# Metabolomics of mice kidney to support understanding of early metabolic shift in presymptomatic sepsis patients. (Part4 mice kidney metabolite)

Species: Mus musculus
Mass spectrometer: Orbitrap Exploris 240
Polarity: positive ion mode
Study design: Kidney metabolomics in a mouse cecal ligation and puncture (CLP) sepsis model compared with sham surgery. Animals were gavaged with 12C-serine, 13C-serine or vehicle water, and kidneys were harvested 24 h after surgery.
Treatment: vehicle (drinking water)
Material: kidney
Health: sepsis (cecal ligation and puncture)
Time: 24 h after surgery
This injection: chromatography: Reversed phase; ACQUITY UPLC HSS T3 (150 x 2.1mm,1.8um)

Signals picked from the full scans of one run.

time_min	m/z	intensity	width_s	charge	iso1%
6.56	367.195	2.5e5	4	-	-
6.57	253.152	1.9e6	3	-	-
6.57	651.917	1.7e6	3	2	76
6.57	434.947	1.7e6	3	3	70
6.57	255.132	1.0e6	3	-	-
6.57	446.260	6.4e5	5	1	28
6.57	590.294	5.7e5	3	-	-
6.57	364.188	4.2e5	3	-	-
6.58	620.340	1.5e6	3	2	63
6.58	86.096	1.5e6	3	-	-
6.58	509.201	1.3e6	3	-	-
6.58	332.218	1.3e6	3	-	-
6.58	475.349	1.0e6	3	-	-
6.58	487.219	8.8e5	3	-	-
6.58	405.177	7.2e5	3	-	-
6.58	318.203	6.8e5	3	-	-
6.58	273.121	6.7e5	3	-	-
6.58	357.243	4.6e5	3	-	-
6.58	598.356	4.2e5	3	-	-
6.58	120.081	4.1e5	3	-	-
6.58	568.776	4.1e5	3	-	-
6.58	201.123	3.3e5	6	-	-
6.58	326.148	3.1e5	3	-	-
6.58	716.893	2.9e5	4	-	-
6.60	295.165	1.6e6	3	-	-
6.60	741.462	1.4e6	3	-	-
6.60	542.799	1.3e6	3	2	54
6.60	500.765	9.2e5	2	-	-
6.60	651.706	8.2e5	3	3	120
6.60	514.372	6.8e5	3	-	-
6.60	472.327	5.8e5	3	-	-
6.60	381.211	5.6e5	3	-	-
6.60	327.137	4.5e5	3	-	-
6.60	694.720	4.5e5	3	3	90
6.60	535.791	4.0e5	3	-	-
6.60	187.108	3.8e5	3	-	-
6.60	738.651	2.9e5	3	-	-
6.60	257.689	2.9e5	3	-	-
6.60	516.318	2.8e5	3	-	-
6.60	522.338	2.7e5	3	-	-
6.60	382.226	2.7e5	5	-	-
6.60	377.185	2.6e5	3	-	-
6.60	372.223	2.6e5	3	-	-
6.60	399.717	2.5e5	5	-	-
6.61	430.276	1.5e6	3	3	62
6.61	368.216	1.4e6	3	1	17
6.61	536.309	1.3e6	3	-	-
6.61	359.229	1.1e6	3	1	17
6.61	331.989	1.1e6	3	3	68
6.61	489.275	1.1e6	3	2	49
6.61	529.239	8.4e5	3	-	-
6.61	636.365	8.1e5	3	3	102
6.61	715.436	7.4e5	3	-	-
6.61	288.192	7.2e5	3	-	-
6.61	415.219	7.2e5	3	-	-
6.61	590.413	7.1e5	3	-	-
6.61	324.189	7.1e5	3	-	-
6.61	171.113	6.9e5	3	-	-
6.61	507.257	6.5e5	2	-	-
6.61	776.105	6.2e5	3	3	143
6.61	670.414	6.1e5	3	1	40
6.61	771.433	5.7e5	3	3	81
6.61	635.891	5.2e5	3	-	-
6.61	498.340	4.8e5	3	-	-
6.61	345.111	4.4e5	3	-	-
6.61	143.118	3.3e5	5	-	-
6.61	566.313	3.0e5	3	-	-
6.61	545.308	2.9e5	5	-	-
6.61	725.420	2.9e5	3	-	-
6.61	600.372	2.8e5	3	-	-
6.61	532.371	2.6e5	2	-	-
6.61	462.234	2.4e5	7	-	-
6.62	296.158	1.8e6	3	-	-
6.62	358.174	1.7e6	3	1	20
6.62	373.281	1.7e6	3	1	21
6.62	446.240	9.2e5	3	-	-
6.62	619.814	7.7e5	3	2	61
6.62	433.748	6.6e5	3	-	-
6.62	247.144	6.2e5	3	-	-
6.62	497.480	5.0e5	3	2	67
6.62	456.165	4.9e5	3	-	-
6.62	676.385	3.8e5	3	-	-
6.62	770.642	3.7e5	3	-	-
6.62	546.267	2.9e5	3	-	-
6.62	709.388	2.7e5	3	-	-
6.62	225.160	2.6e5	3	-	-
6.62	513.305	2.5e5	4	-	-
6.62	413.545	2.5e5	3	-	-
6.63	495.767	1.3e6	3	2	45
6.63	399.261	1.0e6	5	1	18
6.63	518.801	9.6e5	3	2	54
6.63	405.216	9.6e5	3	-	-
6.63	382.245	8.0e5	6	1	20
6.63	411.221	6.9e5	3	-	-
6.63	487.267	6.7e5	3	1	47
6.63	389.240	5.7e5	5	-	-
6.63	427.198	4.6e5	3	-	-
6.63	425.237	4.3e5	3	-	-
6.63	580.070	3.9e5	3	-	-
6.63	187.096	3.7e5	3	-	-
6.63	510.783	3.6e5	3	2	76
6.63	521.749	3.5e5	5	-	-
6.63	580.321	2.9e5	3	-	-
6.63	772.756	2.8e5	3	-	-
6.63	378.243	2.4e5	3	-	-
6.63	400.736	2.4e5	4	-	-
6.64	373.245	1.9e6	4	1	19
6.64	194.081	1.8e6	3	-	-
6.64	693.428	1.0e6	3	-	-
6.64	76.039	9.2e5	3	-	-
6.64	623.842	8.9e5	4	-	-
6.64	395.227	8.6e5	3	-	-
6.64	403.255	6.9e5	5	-	-
6.64	623.591	6.1e5	3	2	117
6.64	503.298	6.1e5	3	1	41
6.64	283.127	4.5e5	3	-	-
6.64	670.338	3.6e5	3	2	71
6.64	438.787	3.1e5	3	2	59
6.64	624.343	3.1e5	5	-	-
6.64	586.339	2.4e5	3	-	-
6.65	399.128	1.1e6	3	-	-
6.65	384.174	7.9e5	3	-	-
6.65	346.180	7.2e5	3	-	-
6.65	356.161	3.7e5	12	-	-
6.65	478.266	3.2e5	5	-	-
6.65	583.419	2.6e5	3	-	-
6.65	607.350	2.4e5	3	-	-
6.66	642.372	1.7e6	3	2	71
6.66	212.118	1.4e6	3	-	-
6.66	698.849	6.6e5	3	2	69
6.66	419.232	5.6e5	3	-	-
6.66	708.740	5.5e5	3	3	112
6.66	754.917	4.7e5	3	-	-
6.66	362.193	4.4e5	3	-	-
6.66	413.276	4.4e5	5	-	-
6.66	521.782	4.0e5	3	2	59
6.66	410.259	4.0e5	3	-	-
6.66	267.180	3.6e5	6	-	-
6.66	704.396	3.4e5	3	2	67
6.66	665.357	3.2e5	3	-	-
6.66	443.251	3.0e5	3	-	-
6.66	281.099	2.8e5	3	-	-
6.66	656.378	2.8e5	3	3	113
6.67	203.139	1.9e6	3	-	-
6.67	375.203	1.5e6	5	1	19
6.67	227.175	1.3e6	8	1	10
6.67	225.121	1.1e6	3	-	-
6.67	816.961	1.1e6	3	2	92
6.67	486.293	9.2e5	3	1	22
6.67	483.762	9.0e5	3	2	70
6.67	330.239	5.7e5	3	-	-
6.67	508.275	5.3e5	4	1	24
6.67	444.282	5.2e5	4	-	-
6.67	598.657	5.1e5	3	3	76
6.67	312.132	3.9e5	4	-	-
6.67	392.218	3.1e5	3	-	-
6.67	400.232	2.9e5	3	-	-
6.67	583.314	2.9e5	3	-	-
6.68	734.431	1.7e6	3	2	74
6.68	290.150	1.5e6	3	-	-
6.68	261.144	1.2e6	3	-	-
6.68	741.384	8.9e5	3	3	108
6.68	602.833	6.1e5	3	2	75
6.68	458.297	5.8e5	3	-	-
6.68	534.309	5.0e5	3	-	-
6.68	424.729	5.0e5	3	-	-
6.68	346.197	4.3e5	3	-	-
6.68	647.350	3.9e5	3	3	64
6.68	483.647	3.1e5	7	3	69
6.68	720.146	2.9e5	3	-	-
6.68	825.953	2.9e5	3	-	-
6.68	675.891	2.5e5	3	-	-
6.69	601.356	9.9e5	3	2	62
6.69	539.325	8.3e5	3	2	66
6.69	463.751	7.8e5	3	2	59
6.69	185.128	7.7e5	3	-	-
6.69	433.302	7.7e5	4	-	-
6.69	157.133	7.7e5	3	-	-
6.69	560.402	7.4e5	3	-	-
6.69	289.116	7.1e5	3	-	-
6.69	199.180	5.2e5	5	-	-
6.69	241.094	5.0e5	3	-	-
6.69	345.111	4.5e5	3	-	-
6.69	474.953	4.1e5	3	-	-
6.69	283.142	4.0e5	3	-	-
6.69	484.316	3.6e5	6	-	-
6.69	172.097	3.5e5	3	-	-
6.69	360.213	3.4e5	3	-	-
6.69	493.238	3.2e5	3	-	-
6.69	456.282	3.2e5	3	-	-
6.69	435.257	3.2e5	4	-	-
6.69	255.111	3.0e5	5	-	-
6.69	416.249	3.0e5	3	-	-
6.69	715.392	2.4e5	3	-	-
6.71	224.084	1.3e6	3	-	-
6.71	375.130	9.5e5	3	-	-
6.71	480.251	9.0e5	3	2	47
6.71	332.218	6.5e5	3	-	-
6.71	554.811	6.3e5	4	2	64
6.71	366.202	5.7e5	3	-	-
6.71	391.201	5.4e5	3	-	-
6.71	213.160	5.0e5	9	-	-
6.71	753.431	4.2e5	3	-	-
6.71	460.277	4.0e5	3	-	-
6.71	447.282	3.8e5	3	-	-
6.71	397.112	3.6e5	3	-	-
6.71	400.186	3.1e5	4	-	-
6.71	747.937	2.7e5	3	2	65
6.72	674.051	9.0e5	3	3	89
6.72	393.757	8.4e5	3	2	41
6.72	397.185	4.7e5	4	-	-
6.72	413.183	4.4e5	3	-	-
6.72	701.374	4.3e5	3	2	69
6.72	336.138	4.3e5	3	-	-
6.72	412.210	3.2e5	4	-	-
6.72	360.196	2.4e5	3	-	-
6.73	520.332	1.9e6	3	1	23
6.73	269.147	1.8e6	3	-	-
6.73	297.142	1.1e6	3	-	-
6.73	275.113	5.4e5	6	-	-
6.73	678.309	5.4e5	3	-	-
6.73	237.123	5.2e5	3	-	-
6.73	445.758	4.9e5	3	2	66
6.73	295.114	4.6e5	3	-	-
6.73	565.812	4.5e5	3	2	60
6.73	541.296	4.4e5	3	2	63
6.73	378.232	3.7e5	3	2	51
6.73	512.779	3.7e5	3	2	69
6.73	336.226	3.5e5	3	-	-
6.73	73.065	3.5e5	5	-	-
6.73	501.269	2.9e5	4	-	-
6.73	582.786	2.8e5	3	-	-
6.74	429.760	1.6e6	3	2	54
6.74	407.265	1.0e6	3	1	19
6.74	713.422	7.9e5	3	1	43
6.74	548.305	5.7e5	4	2	33
6.74	186.149	5.0e5	3	-	-
6.74	731.441	4.6e5	3	3	135
6.74	699.383	4.5e5	3	2	65
6.74	548.832	4.4e5	2	-	-
6.74	378.203	3.9e5	3	-	-
6.74	417.234	3.5e5	4	-	-
6.74	833.463	3.3e5	3	-	-
6.74	684.902	2.5e5	3	-	-
6.74	394.197	2.5e5	5	-	-
6.75	309.181	1.9e6	3	1	14
6.75	261.144	1.7e6	3	-	-
6.75	403.251	1.3e6	3	2	39
6.75	357.214	9.8e5	4	2	37
6.75	285.124	9.5e5	3	-	-
6.75	654.835	7.8e5	3	2	60
6.75	492.318	6.8e5	3	-	-
6.75	335.195	6.2e5	6	2	47
6.75	457.277	5.5e5	3	-	-
6.75	547.268	4.7e5	3	-	-
6.75	331.163	4.3e5	3	-	-
6.75	549.083	4.0e5	3	-	-
6.75	584.335	3.9e5	3	3	65
6.75	104.053	3.3e5	3	-	-
6.75	649.380	3.1e5	3	2	63
6.75	435.273	3.1e5	7	-	-
6.75	416.229	2.9e5	3	-	-
6.75	551.319	2.7e5	4	-	-
6.75	393.213	2.6e5	4	-	-
6.75	107.085	2.4e5	11	-	-
6.76	180.102	1.6e6	3	-	-
6.76	132.102	1.1e6	3	-	-
6.76	402.200	1.0e6	3	-	-
6.76	380.218	9.8e5	3	1	22
6.76	399.260	6.2e5	3	-	-
6.76	340.260	5.0e5	3	-	-
6.76	490.289	5.0e5	3	2	53
6.76	206.154	4.6e5	3	-	-
6.76	302.149	4.2e5	3	-	-
6.76	514.793	3.9e5	3	2	72
6.76	538.331	3.3e5	3	-	-
6.76	123.117	3.0e5	3	-	-
6.76	358.174	2.8e5	3	-	-
6.76	322.176	2.7e5	3	-	-
6.76	561.819	2.4e5	3	2	72
6.77	301.152	1.9e6	3	-	-
6.77	626.388	7.0e5	3	-	-
6.77	557.332	5.4e5	3	-	-
6.77	485.309	5.4e5	3	2	43
6.77	680.324	4.9e5	3	2	87
6.77	580.825	4.3e5	3	-	-
6.77	117.091	3.2e5	6	-	-
6.77	315.105	3.2e5	5	-	-
6.77	166.086	3.0e5	5	-	-
6.77	310.150	2.6e5	5	-	-
6.77	634.351	2.4e5	3	-	-
6.78	516.267	1.9e6	3	1	26
6.78	564.360	1.7e6	3	-	-
6.78	677.379	1.7e6	3	2	76
6.78	303.132	8.2e5	3	-	-
6.78	193.143	7.1e5	5	-	-
6.78	421.245	6.4e5	5	-	-
6.78	472.783	5.7e5	3	-	-
6.78	190.086	5.7e5	11	-	-
6.78	670.734	4.6e5	3	3	74
6.78	309.145	4.5e5	3	-	-
6.78	291.134	4.1e5	3	-	-
6.78	591.335	4.0e5	3	3	104
6.78	233.102	3.1e5	5	-	-
6.78	653.910	2.8e5	3	-	-
6.79	373.208	1.1e6	3	-	-
6.79	437.240	7.9e5	3	-	-
6.79	615.383	7.8e5	3	-	-
6.79	284.161	6.0e5	3	-	-
6.79	459.222	5.1e5	3	-	-
6.79	637.365	5.1e5	3	-	-
6.79	702.417	4.9e5	3	3	87
6.79	407.756	4.1e5	3	-	-
6.79	443.227	3.9e5	3	-	-
6.79	592.346	3.9e5	3	-	-
6.79	626.285	3.5e5	3	-	-
6.79	684.430	3.5e5	3	-	-
6.79	215.125	3.4e5	5	-	-
6.79	346.324	3.3e5	3	-	-
6.79	741.442	2.9e5	4	2	69
6.79	472.349	2.8e5	5	-	-
6.80	572.815	2.0e6	3	2	62
6.80	542.786	1.6e6	3	2	59
6.80	306.145	7.5e5	3	-	-
6.80	407.228	4.1e5	3	-	-
6.80	203.139	3.2e5	7	-	-
6.80	527.754	2.9e5	3	2	52
6.80	603.332	2.9e5	3	3	79
6.80	494.261	2.6e5	3	-	-
6.80	801.408	2.4e5	4	-	-
6.82	352.221	1.4e6	3	-	-
6.82	299.140	1.3e6	5	1	13
6.82	436.768	5.3e5	3	-	-
6.82	199.144	5.1e5	3	-	-
6.82	164.074	4.5e5	5	-	-
6.82	394.233	4.2e5	3	-	-
6.83	472.765	1.8e6	3	2	54
6.83	486.329	6.6e5	3	-	-
6.83	612.414	3.1e5	3	-	-
6.83	455.228	3.1e5	4	-	-
6.83	701.878	3.0e5	4	2	113
6.83	501.304	2.7e5	3	-	-
6.83	340.163	2.6e5	3	-	-
6.84	249.127	1.4e6	3	-	-
6.84	608.385	1.2e6	3	1	24
6.84	316.223	9.6e5	3	-	-
6.84	423.230	7.6e5	3	2	52
6.84	433.246	7.0e5	3	1	22
6.84	338.205	5.1e5	4	-	-
6.84	432.307	3.5e5	2	-	-
6.84	635.726	3.0e5	3	-	-
6.84	521.337	2.9e5	3	-	-
6.84	385.241	2.6e5	3	-	-
6.84	271.108	2.4e5	3	-	-
6.85	594.322	1.5e6	3	-	-
6.85	210.110	1.5e6	3	-	-
6.85	188.128	6.3e5	3	-	-
6.85	95.085	5.7e5	3	-	-
6.85	474.283	5.3e5	3	-	-
6.85	756.149	4.3e5	3	-	-
6.85	594.356	4.3e5	3	2	47
6.85	460.256	3.5e5	3	-	-
6.85	756.399	3.5e5	3	-	-
6.85	604.010	3.4e5	3	3	93
6.85	316.166	3.2e5	4	-	-
6.85	153.091	3.2e5	7	-	-
6.85	152.107	2.7e5	3	-	-
6.85	123.080	2.4e5	5	-	-
6.86	452.248	1.3e6	3	1	23
6.86	430.266	1.2e6	3	-	-
6.86	530.818	6.9e5	3	-	-
6.86	302.207	6.8e5	3	-	-
6.86	312.132	5.6e5	3	-	-
6.86	530.568	4.8e5	3	2	67
6.86	832.712	3.6e5	3	-	-
6.86	832.963	3.5e5	3	-	-
6.86	476.253	3.1e5	3	-	-
6.86	141.091	2.7e5	8	-	-
6.86	504.284	2.6e5	9	-	-
6.87	172.133	1.9e6	5	1	7
6.87	342.239	1.2e6	3	-	-
6.87	683.378	1.1e6	3	2	65
6.87	155.107	9.6e5	5	-	-
6.87	226.141	9.0e5	5	-	-
6.87	406.755	8.5e5	3	-	-
6.87	494.295	8.3e5	5	-	-
6.87	425.237	7.7e5	6	1	15
6.87	487.259	7.5e5	3	-	-
6.87	417.271	6.2e5	4	-	-
6.87	261.160	5.1e5	5	-	-
6.87	836.215	4.7e5	3	-	-
6.87	173.117	4.2e5	5	-	-
6.87	580.277	3.4e5	3	-	-
6.87	737.838	2.6e5	4	2	81
6.87	502.324	2.5e5	3	-	-
6.87	490.765	2.5e5	3	-	-
6.88	86.096	1.6e6	6	-	-
6.88	479.773	1.6e6	3	2	53
6.88	132.102	1.4e6	5	-	-
6.88	301.152	1.3e6	5	1	15
